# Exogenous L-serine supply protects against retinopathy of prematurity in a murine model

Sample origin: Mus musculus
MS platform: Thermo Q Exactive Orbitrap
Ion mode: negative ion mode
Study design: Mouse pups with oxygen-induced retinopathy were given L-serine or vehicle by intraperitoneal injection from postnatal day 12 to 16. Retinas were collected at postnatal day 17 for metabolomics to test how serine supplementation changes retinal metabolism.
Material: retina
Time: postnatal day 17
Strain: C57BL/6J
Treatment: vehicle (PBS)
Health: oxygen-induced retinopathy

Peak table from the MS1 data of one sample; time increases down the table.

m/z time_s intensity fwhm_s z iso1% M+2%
118.9168 1123 8.1e4 32 - - -
94.9629 1123 2.9e4 5 - - -
313.9297 1125 1.5e4 184 - - -
94.9619 1127 2.0e4 11 - - -
196.9031 1130 2.7e4 78 - - -
318.8568 1133 7.4e4 11 - - -
158.9238 1133 2.8e4 19 - - -
116.9502 1133 2.3e4 14 - - -
235.9523 1133 2.2e4 197 - - -
172.9980 1133 2.0e4 11 - - -
118.9313 1133 1.7e4 67 - - -
340.8389 1133 1.5e4 11 - - -
119.0390 1133 1.2e4 16 - - -
177.9016 1134 2.1e4 99 - - -
194.9532 1134 1.6e4 25 - - -
94.9625 1137 3.9e4 21 - - -
273.8899 1137 3.6e4 116 - - -
116.9044 1137 2.5e4 21 - - -
118.9921 1137 1.2e4 46 - - -
94.9956 1138 3.9e4 11 - - -
116.9496 1138 2.4e4 11 - - -
176.8937 1138 2.0e4 27 - - -
114.9328 1142 9.5e4 85 - - -
192.9100 1142 9.0e4 88 - - -
99.9245 1142 7.9e4 86 - - -
236.9515 1142 4.3e4 89 - - -
94.9629 1144 3.1e4 17 - - -
172.9160 1144 2.3e4 8 - - -
274.8792 1144 1.5e4 84 - - -
350.8594 1145 3.0e4 84 - - -
255.8792 1145 1.2e4 104 - - -
156.9420 1147 4.8e4 28 - - -
194.8552 1147 1.7e4 14 - - -
143.9141 1148 3.0e4 103 - - -
94.9961 1149 3.9e4 14 - - -
116.9501 1149 2.4e4 19 - - -
78.9578 1151 5.7e4 22 - - -
196.9013 1152 4.2e4 87 - - -
118.9255 1154 5.0e4 85 - - -
194.8564 1154 1.4e4 22 - - -
92.0241 1156 2.5e4 63 - - -
175.0611 1156 1.5e4 47 - - -
147.0283 1156 1.3e4 40 - - -
116.9503 1159 2.4e4 14 - - -
95.0238 1159 1.6e4 15 - - -
149.0455 1159 1.3e4 36 - - -
176.8937 1160 2.4e4 51 - - -
256.8893 1160 1.2e4 149 - - -
156.9419 1162 5.6e4 21 - - -
94.9959 1162 4.0e4 27 - - -
228.9141 1162 3.2e4 211 - - -
194.9538 1162 1.7e4 29 - - -
273.8820 1163 3.5e4 87 - - -
94.9964 1167 2.7e4 6 - - -
107.0430 1167 2.5e4 134 - - -
108.0190 1167 2.1e4 18 - - -
172.9988 1167 1.3e4 7 - - -
161.0455 1167 1.2e4 18 - - -
238.8905 1169 9.9e4 83 - - -
116.9038 1169 2.2e4 21 - - -
172.9146 1171 1.9e4 22 - - -
208.9332 1175 1.4e4 145 - - -
112.0503 1177 4.1e4 183 - - -
194.9384 1178 9.5e4 269 - - -
156.9420 1181 5.2e4 29 - - -
150.9366 1181 3.2e4 214 - - -
78.9578 1184 5.5e4 123 - - -
268.9068 1184 2.0e4 145 - - -
256.9012 1184 1.3e4 113 - - -
94.9628 1185 3.6e4 8 - - -
190.9172 1185 1.5e4 81 - - -
94.9622 1189 3.8e4 7 - - -
82.9529 1189 1.8e4 120 - - -
214.9375 1189 1.3e4 7 - - -
116.9494 1191 1.3e4 21 - - -
94.9627 1194 4.0e4 5 - - -
116.9045 1194 1.6e4 25 - - -
118.9924 1194 1.3e4 37 - - -
176.9278 1196 1.9e4 255 - - -
370.8676 1196 1.9e4 129 1 27 21
116.9039 1198 1.4e4 27 - - -
132.0553 1199 5.2e4 127 - - -
91.0289 1199 3.9e4 137 - - -
148.0501 1199 3.6e4 91 - - -
122.0345 1199 3.6e4 39 - - -
186.0770 1199 1.9e4 91 - - -
171.0663 1199 1.9e4 86 - - -
123.0549 1199 1.8e4 26 - - -
164.9379 1199 1.7e4 140 - - -
294.8867 1200 2.1e4 143 - - -
82.0398 1200 1.5e4 106 - - -
172.9156 1202 2.8e4 32 - - -
121.0505 1205 3.4e4 150 - - -
130.0396 1205 2.9e4 77 - - -
133.0505 1205 2.2e4 137 - - -
147.0661 1205 2.0e4 84 - - -
202.0720 1205 1.5e4 51 - - -
160.0501 1205 1.4e4 87 - - -
156.9419 1206 6.9e4 14 - - -
304.9266 1207 1.9e4 212 - - -
163.0611 1209 4.2e4 134 - - -
120.0553 1209 2.6e4 137 - - -
105.0445 1209 2.1e4 143 - - -
175.0611 1209 2.0e4 84 - - -
159.0661 1209 1.8e4 104 - - -
172.0614 1209 1.4e4 25 - - -
107.0237 1209 1.3e4 79 - - -
94.9957 1211 4.0e4 18 - - -
172.9972 1211 2.2e4 21 - - -
154.9805 1211 1.2e4 55 - - -
119.0389 1211 1.2e4 77 - - -
120.0189 1214 3.6e4 124 1 17 -
156.9426 1216 4.7e4 21 - - -
156.9419 1218 7.3e4 29 - - -
210.9124 1221 1.7e4 151 - - -
188.9642 1222 1.9e4 222 - - -
172.9149 1224 2.9e4 8 - - -
118.9918 1224 1.3e4 18 - - -
154.9108 1224 1.2e4 58 - - -
99.9245 1225 3.1e4 30 - - -
187.0612 1225 1.2e4 84 - - -
172.9155 1227 2.9e4 25 - - -
94.9963 1228 3.9e4 17 - - -
120.0189 1231 3.5e4 58 - - -
121.0281 1231 1.3e4 79 - - -
131.0812 1232 7.1e4 25 - - -
94.9956 1232 3.7e4 7 - - -
94.9622 1235 4.0e4 30 - - -
172.9977 1239 1.9e4 11 - - -
119.0390 1239 1.2e4 19 - - -
122.0345 1240 4.1e4 61 - - -
136.0502 1240 3.4e4 54 - - -
134.0345 1240 2.8e4 86 - - -
108.0190 1240 1.8e4 30 - - -
398.8230 1240 1.5e4 10 - - -
190.0719 1240 1.4e4 32 - - -
134.9717 1243 3.7e4 269 - - -
95.0238 1243 1.4e4 59 - - -
94.9964 1245 2.9e4 6 - - -
172.9988 1245 1.3e4 6 - - -
157.0505 1249 2.3e4 134 - - -
145.0505 1250 5.3e4 132 - - -
131.0349 1250 4.9e4 55 - - -
94.9958 1250 3.9e4 8 - - -
90.0085 1250 2.4e4 36 - - -
118.0397 1250 2.2e4 52 - - -
81.0445 1250 2.0e4 118 - - -
150.0658 1250 1.7e4 75 - - -
189.0768 1250 1.5e4 57 - - -
162.0658 1250 1.5e4 87 - - -
149.0455 1250 1.3e4 41 - - -
121.0393 1250 1.3e4 47 - - -
109.0394 1251 8.9e4 105 - - -
83.0238 1251 8.5e4 141 - - -
172.9152 1254 2.3e4 5 - - -
234.9311 1256 2.5e4 182 - - -
177.0768 1257 1.3e4 59 - - -
110.0346 1258 2.3e4 119 - - -
172.9976 1258 1.7e4 33 - - -
124.0502 1258 1.4e4 156 - - -
119.0390 1258 1.2e4 33 - - -
156.9419 1264 5.6e4 19 1 4 -
262.9063 1264 4.4e4 58 - - -
328.8781 1264 2.5e4 50 - - -
196.9341 1264 2.0e4 64 - - -
94.9960 1267 3.9e4 21 - - -
268.9233 1267 2.1e4 43 - - -
300.9030 1267 1.3e4 58 - - -
188.9379 1268 6.4e4 52 - - -
222.9136 1269 5.9e4 102 - - -
156.9535 1269 2.6e4 152 - - -
117.9273 1271 4.0e4 28 - - -
159.0080 1271 1.4e4 199 - - -
294.9024 1272 2.9e4 40 - - -
156.9418 1274 5.2e4 21 - - -
334.8951 1274 2.5e4 37 - - -
228.9305 1275 9.1e4 50 - - -
122.9661 1275 3.6e4 57 - - -
94.9628 1275 3.5e4 10 - - -
166.9560 1279 1.7e4 58 - - -
94.9957 1280 3.9e4 22 - - -
94.9623 1285 3.9e4 12 - - -
350.8689 1285 1.3e4 37 - - -
118.9918 1286 1.2e4 21 - - -
244.9045 1287 4.6e4 19 - - -
310.8764 1287 2.9e4 11 - - -
278.8802 1287 1.5e4 21 - - -
344.8520 1287 1.4e4 14 - - -
326.8503 1289 2.5e4 10 - - -
238.8875 1289 2.3e4 10 - - -
366.8428 1289 1.3e4 8 - - -
94.9628 1290 3.6e4 10 - - -
210.9125 1290 1.6e4 11 - - -
254.8735 1290 1.3e4 10 - - -
270.8475 1294 1.4e4 13 - - -
94.9961 1297 3.1e4 7 - - -
374.7721 1297 2.7e4 11 - - -
414.7645 1297 2.0e4 14 - - -
496.7104 1299 1.5e4 11 - - -
172.9156 1300 5.2e4 21 - - -
